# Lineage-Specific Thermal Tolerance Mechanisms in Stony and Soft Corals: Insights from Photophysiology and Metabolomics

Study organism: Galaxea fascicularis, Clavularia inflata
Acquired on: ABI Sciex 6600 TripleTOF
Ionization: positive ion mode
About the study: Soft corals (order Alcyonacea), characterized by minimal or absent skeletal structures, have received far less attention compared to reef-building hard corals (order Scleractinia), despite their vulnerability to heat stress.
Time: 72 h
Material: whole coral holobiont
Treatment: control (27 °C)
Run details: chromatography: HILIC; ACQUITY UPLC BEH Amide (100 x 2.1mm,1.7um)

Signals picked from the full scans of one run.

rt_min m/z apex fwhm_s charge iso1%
5.75 121.089 1.4e7 4 1 9
5.75 167.083 4.2e6 3 - -
5.75 244.129 3.5e6 5 - -
5.75 120.081 3.1e6 4 - -
5.75 276.156 1.3e6 3 - -
5.75 165.078 1.1e6 3 - -
5.76 126.077 7.0e6 7 - -
5.76 298.814 1.0e6 9 - -
5.77 184.133 3.7e6 5 - -
5.77 186.123 2.3e6 3 - -
5.77 376.929 1.9e6 13 - -
5.77 347.208 1.8e6 8 - -
5.77 142.086 1.8e6 4 - -
5.77 130.098 1.6e6 11 - -
5.77 136.062 1.1e6 34 - -
5.78 226.119 3.9e6 3 - -
5.78 196.097 1.7e6 5 - -
5.78 186.087 1.7e6 3 - -
5.78 292.139 1.2e6 3 - -
5.79 103.039 4.9e6 4 - -
5.79 182.117 4.4e6 4 - -
5.79 278.952 3.0e6 16 - -
5.79 392.906 1.3e6 9 - -
5.80 170.058 1.3e7 3 - -
5.80 133.099 1.1e7 5 - -
5.80 117.055 3.3e6 5 - -
5.80 179.074 3.0e6 4 - -
5.80 163.109 2.3e6 3 - -
5.80 190.144 1.6e6 3 - -
5.81 102.091 1.0e7 2 - -
5.81 160.902 3.0e6 17 - -
5.81 172.056 1.3e6 3 - -
5.83 163.110 9.9e6 4 - -
5.83 200.068 2.2e6 3 - -
5.83 104.042 2.0e6 4 - -
5.84 85.029 6.8e6 5 - -
5.84 170.118 3.1e6 3 - -
5.86 107.073 4.6e6 4 - -
5.87 233.150 1.3e7 3 - -
5.87 203.139 4.9e6 4 - -
